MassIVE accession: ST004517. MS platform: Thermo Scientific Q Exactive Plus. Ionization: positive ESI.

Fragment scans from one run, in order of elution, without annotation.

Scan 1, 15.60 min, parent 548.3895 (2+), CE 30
87.0442 999
88.0477 36
97.4229 112
99.0805 58
101.0962 41
109.6272 27
115.0756 111
117.0910 131
157.1226 45
175.1329 108
192.1626 30
203.1279 44
247.1731 31
264.2698 32
284.7071 38
371.8170 36
395.2639 38
771.8235 38
850.2622 31
869.2162 37

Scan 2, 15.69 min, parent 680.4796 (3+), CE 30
175.1327 93
193.0494 76
369.3426 47
383.1417 199
438.3860 53
439.2040 576
440.2076 79
495.2659 748
496.2700 149
551.3286 447
552.3329 87
607.3912 367
608.3900 79
663.4534 999
664.4581 252
680.4778 109
770.0488 67

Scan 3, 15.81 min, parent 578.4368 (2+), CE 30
87.0442 582
87.6587 126
88.9913 117
97.4244 636
99.0806 234
108.0856 302
115.0752 519
117.0910 999
118.8714 116
119.2026 128
164.3052 153
175.1332 880
233.1752 911
262.1961 463
267.2553 155
270.7094 138
288.2039 122
291.2163 371
333.0291 150
407.3011 187
999.5860 139

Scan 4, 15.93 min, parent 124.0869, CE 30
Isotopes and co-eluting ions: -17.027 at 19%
53.2143 831
55.1693 831
56.2174 761
59.0252 728
62.1129 743
71.3005 999
95.6087 749
97.4265 988
115.1495 984

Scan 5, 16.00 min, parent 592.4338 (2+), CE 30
87.0442 999
97.4229 193
99.0802 130
101.0960 107
108.0856 61
115.0754 253
117.0909 591
157.1224 173
175.1327 279
203.1277 152
233.1743 373
255.6841 56
262.1949 62
270.7104 65
284.7068 90
291.2179 91
313.7278 72
400.9485 53
407.3004 106
535.7354 56
746.3190 62
1179.6052 53

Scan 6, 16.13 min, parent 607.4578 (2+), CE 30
87.0443 447
97.0648 96
97.4244 499
99.0805 136
101.0963 142
108.0858 250
115.0754 429
117.0911 999
140.0546 95
157.1227 218
166.1281 90
175.1325 572
233.1743 356
291.2167 195
355.8620 120
416.0152 103
426.0730 102
485.6552 120
623.8913 103
680.0955 110
759.8831 108
771.8983 121

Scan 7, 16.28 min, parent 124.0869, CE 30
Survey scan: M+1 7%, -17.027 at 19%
57.8191 999

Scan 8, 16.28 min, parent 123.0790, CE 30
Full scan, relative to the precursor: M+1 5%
70.5832 999
88.0410 822
96.0771 755

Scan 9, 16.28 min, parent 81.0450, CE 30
50.6194 764
53.8676 654
67.7955 768
70.4513 999
78.3767 822

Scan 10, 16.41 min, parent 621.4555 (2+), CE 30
87.0441 999
97.4239 206
99.0807 120
101.0960 45
108.0856 53
115.0756 226
117.0910 451
157.1226 143
175.1329 193
195.4572 40
203.1278 48
233.1749 154
255.9850 39
264.2679 51
291.2172 77
313.7274 58
395.2639 61
523.4051 39
624.0338 45
771.7791 45
924.8666 43
992.7186 47

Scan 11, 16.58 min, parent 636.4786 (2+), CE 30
97.4267 245
99.0804 198
101.0958 171
108.0857 162
115.0755 446
117.0911 999
157.1226 172
159.1383 87
175.1330 812
233.1751 594
241.6874 172
262.1945 225
262.6980 97
270.7086 143
291.2165 267
349.2561 124
407.3008 149
465.3390 115
627.9679 106
771.7956 99
964.7056 86
1183.5260 92

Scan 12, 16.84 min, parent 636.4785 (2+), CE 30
97.4220 194
97.4284 118
99.0804 249
101.0962 95
108.0857 173
115.0753 393
117.0910 999
157.1226 152
159.1375 112
175.1331 683
176.1375 88
212.6665 136
233.1753 549
262.1959 97
270.7079 116
291.2164 131
328.7501 93
349.2567 102
407.3001 130
425.3105 87
616.9096 82
821.1519 90

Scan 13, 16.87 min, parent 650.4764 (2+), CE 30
97.4219 369
97.4285 289
99.0801 297
101.0963 307
115.0752 454
117.0910 999
157.1222 408
159.1375 183
175.1323 677
227.4903 149
233.1747 603
241.6892 192
263.9805 141
395.2657 182
650.4719 248
771.7197 187
1159.4244 159

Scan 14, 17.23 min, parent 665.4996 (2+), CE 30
97.0650 84
99.0805 203
101.0961 190
108.0856 197
115.0751 522
117.0909 999
118.0945 76
157.1227 201
175.1331 720
204.1551 115
233.1752 567
241.6879 190
262.1949 111
270.7095 142
291.2164 312
299.7307 114
320.2372 74
349.2588 136
367.2723 85
407.2994 136
425.3102 75
656.9839 122

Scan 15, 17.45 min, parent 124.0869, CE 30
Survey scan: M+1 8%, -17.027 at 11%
51.0835 898
51.6334 999
75.8467 902
82.9225 908
96.1519 987

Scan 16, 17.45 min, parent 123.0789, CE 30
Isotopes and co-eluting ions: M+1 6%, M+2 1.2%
54.6972 274
64.9883 324
69.8913 323
84.2653 351
94.4389 328
97.4177 338
97.4230 999
97.4285 721
107.9914 277

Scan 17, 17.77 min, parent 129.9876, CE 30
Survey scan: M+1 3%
68.9372 802
70.9933 999
78.7988 787
103.2122 715

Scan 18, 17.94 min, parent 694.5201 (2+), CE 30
97.4216 224
97.4282 148
99.0805 277
108.0859 116
115.0754 445
117.0910 999
133.0859 190
157.1222 254
159.1380 112
175.1332 723
177.1134 93
193.0504 92
204.1536 140
233.1750 529
241.6879 223
262.1961 123
270.7102 191
291.2167 212
299.7284 132
349.2575 109
407.2988 124
771.3998 110

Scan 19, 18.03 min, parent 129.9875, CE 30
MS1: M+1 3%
53.5226 870
67.4854 951
103.0204 999
120.9023 910

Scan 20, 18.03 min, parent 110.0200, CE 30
57.4546 249
64.3969 267
68.7477 999
92.5272 265
97.4231 364

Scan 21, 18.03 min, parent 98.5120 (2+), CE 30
55.0549 191
56.0501 86
57.1096 81
57.9355 132
68.5130 77
72.9374 127
79.0546 228
81.0700 999
94.9980 83
95.3971 130
187.6792 92

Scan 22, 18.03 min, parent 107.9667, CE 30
64.6844 871
66.8231 999
70.5869 791
71.7668 865
99.8861 868

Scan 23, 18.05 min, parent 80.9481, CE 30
54.0345 31
56.9655 33
80.9481 999

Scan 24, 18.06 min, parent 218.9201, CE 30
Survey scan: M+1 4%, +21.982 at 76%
80.9481 32
82.9451 999
90.9766 283

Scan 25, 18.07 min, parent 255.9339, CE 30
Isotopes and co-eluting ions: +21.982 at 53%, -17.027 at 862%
57.0706 565
62.9823 494
89.0598 999
120.0034 611
129.9878 961
133.0854 492

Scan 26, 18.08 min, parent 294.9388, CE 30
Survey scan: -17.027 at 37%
51.9404 104
57.0705 106
68.0448 239
68.0486 538
80.9480 893
90.9766 999
126.9303 99
148.8232 90
158.9646 256
218.8678 175
232.8697 133
290.8767 111

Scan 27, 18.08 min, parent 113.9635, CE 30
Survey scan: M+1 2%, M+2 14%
56.2023 999
71.1167 838

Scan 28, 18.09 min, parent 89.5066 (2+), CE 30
55.9350 51
71.9407 48
72.9376 258
74.9980 92
75.4964 45
77.9990 67
84.0031 37
86.5057 95
87.0041 811
87.5058 36
88.0042 87
96.0093 124
97.0095 71
98.5120 216
108.9582 131
112.9667 72
113.9636 999
115.9640 160
116.9718 70
131.9741 557
133.9745 58
154.9901 146

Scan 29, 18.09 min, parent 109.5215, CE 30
58.3491 572
70.5857 999
77.5906 631
95.3977 685
96.6522 635
100.0967 666

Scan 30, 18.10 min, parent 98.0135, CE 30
55.9350 136
56.9428 784
56.9654 62
57.9354 999
72.9376 841
73.0568 62
81.0703 122
87.0041 298
90.9479 287

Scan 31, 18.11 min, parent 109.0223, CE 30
70.5866 999
97.4278 661

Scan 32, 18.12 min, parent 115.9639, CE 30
50.7331 792
91.3855 832
97.4280 903
108.9757 999
110.3259 799

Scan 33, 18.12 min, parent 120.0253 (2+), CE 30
55.5551 532
58.7973 466
70.0349 999
79.5096 502
89.4435 503
94.7189 585
97.4218 488
155.1623 571
169.0887 537
170.4155 487
202.1428 519
210.4824 515

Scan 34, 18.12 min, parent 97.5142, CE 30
55.0549 65
55.9350 565
55.9458 108
56.9428 625
56.9653 63
57.9354 238
70.0655 47
71.9297 45
71.9406 63
72.9375 999
81.0701 37
87.0042 284
90.9477 469
96.0093 63

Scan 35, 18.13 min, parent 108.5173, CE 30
62.4819 481
69.7826 999
86.3479 448
97.4251 757

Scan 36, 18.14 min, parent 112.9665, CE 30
51.4413 847
57.6101 966
68.4843 966
69.9489 855
70.3856 859
101.3322 999

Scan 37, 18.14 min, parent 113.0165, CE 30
61.1635 460
63.7273 405
69.5469 999
78.2942 373
97.4262 736

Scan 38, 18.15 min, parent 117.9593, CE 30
60.7400 617
69.5480 922
69.5514 999
97.4244 828
104.7643 544

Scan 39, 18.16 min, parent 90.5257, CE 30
55.0423 26
55.0547 26
55.9350 23
56.9655 21
57.9354 266
59.9308 48
65.0392 22
72.0814 65
72.9376 110
73.9380 34
74.9379 39
78.9991 50
84.9458 37
87.0041 96
88.0043 999
89.0020 156

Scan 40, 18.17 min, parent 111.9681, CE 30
95.4714 889
98.2498 999

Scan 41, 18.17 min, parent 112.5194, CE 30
85.6413 947
97.4237 999
110.0939 940

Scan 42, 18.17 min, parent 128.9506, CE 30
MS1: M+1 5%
69.3517 847
70.7458 911
92.7106 817
97.4228 891
113.8746 900
127.2992 999

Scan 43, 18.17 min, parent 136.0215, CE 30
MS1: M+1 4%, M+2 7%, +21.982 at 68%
70.0051 303
71.9002 294
122.8718 310
136.0217 999

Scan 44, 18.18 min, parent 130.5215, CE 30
53.0800 338
83.9874 432
88.0043 387
97.0095 999

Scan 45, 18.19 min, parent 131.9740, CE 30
88.0043 999
89.0022 477
97.0096 675
98.0079 151
113.9636 150
115.9638 146

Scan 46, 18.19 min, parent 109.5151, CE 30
50.8557 676
54.6232 586
56.2501 579
65.9046 641
69.9691 999
93.4759 553

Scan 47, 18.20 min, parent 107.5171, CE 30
57.4553 588
69.7101 994
97.4253 999
98.4139 535

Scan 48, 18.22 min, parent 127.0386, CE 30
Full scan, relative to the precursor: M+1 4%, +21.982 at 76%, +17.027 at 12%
52.8846 685
55.4671 789
56.2315 682
61.9572 660
64.7945 707
67.5160 784
68.3922 753
70.0918 734
79.3820 735
94.0799 683
97.4261 999
110.2987 649

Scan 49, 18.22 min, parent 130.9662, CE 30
88.0044 999
97.0099 706
97.4264 255
99.5124 422
120.0607 219

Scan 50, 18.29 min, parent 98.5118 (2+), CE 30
55.0549 174
56.9427 366
57.9353 999
70.0655 144
71.0496 115
72.9376 712
79.0545 276
81.0701 840
87.0041 973
88.0043 464
90.9478 363
96.0093 138
97.0095 479
98.5118 269
108.9584 106
113.9637 785
115.9639 320
116.9716 299
116.9948 96
131.9738 454
133.9744 123
154.9899 211

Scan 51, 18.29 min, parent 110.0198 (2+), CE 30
50.4218 973
54.5475 907
60.5768 989
77.8126 937
96.6684 890
98.7687 999
143.4178 902
175.8901 928
185.7724 955

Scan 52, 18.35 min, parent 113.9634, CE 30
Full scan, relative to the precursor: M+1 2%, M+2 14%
51.7095 588
70.1928 999
93.7386 708

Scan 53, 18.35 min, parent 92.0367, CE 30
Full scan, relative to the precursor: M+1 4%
52.0188 422
58.0511 82
59.9308 288
65.0263 90
69.0933 127
69.0967 173
89.0019 999
90.0006 141

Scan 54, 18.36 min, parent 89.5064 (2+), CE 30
55.9349 39
71.9406 25
72.9375 257
74.9979 40
75.4965 52
77.9989 56
86.5058 42
87.0041 900
87.5054 36
88.0043 58
89.5066 28
96.0092 165
97.0096 48
98.5120 234
108.9582 120
113.9636 999
114.9657 26
115.9640 96
116.9718 31
131.9741 609
133.9745 40
154.9901 139

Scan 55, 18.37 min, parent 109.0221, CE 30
65.0624 472
70.0216 999
97.8421 521
107.4307 531

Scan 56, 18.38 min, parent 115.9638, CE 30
70.0336 813
70.0368 773
71.1543 599
74.1321 704
97.4255 999
103.5212 615

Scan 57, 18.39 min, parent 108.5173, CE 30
67.0450 568
70.1163 935
75.2524 519
97.4258 999

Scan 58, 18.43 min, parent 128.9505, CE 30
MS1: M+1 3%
57.0136 784
65.8613 781
70.7461 999
72.8588 922
77.7308 848
78.7715 778
97.6002 826
114.7007 946

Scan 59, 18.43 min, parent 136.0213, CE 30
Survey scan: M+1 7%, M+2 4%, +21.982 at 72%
96.9558 262
136.0215 999

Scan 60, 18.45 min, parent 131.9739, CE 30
51.7973 704
56.6194 710
58.3872 668
61.1396 681
63.2370 750
97.4241 999
100.9169 819
108.8614 738
116.4503 738

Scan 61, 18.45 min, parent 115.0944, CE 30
104.9928 999

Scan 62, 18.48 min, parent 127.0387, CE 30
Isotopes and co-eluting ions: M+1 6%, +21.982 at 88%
55.7041 497
70.9536 999
85.4621 617
89.3132 627
96.2119 524
104.6079 800
113.0787 593

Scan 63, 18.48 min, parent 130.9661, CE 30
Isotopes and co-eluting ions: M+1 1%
62.6870 931
62.9635 813
64.2156 867
67.8587 799
70.9492 999
86.1481 816
88.8391 867
110.2346 945
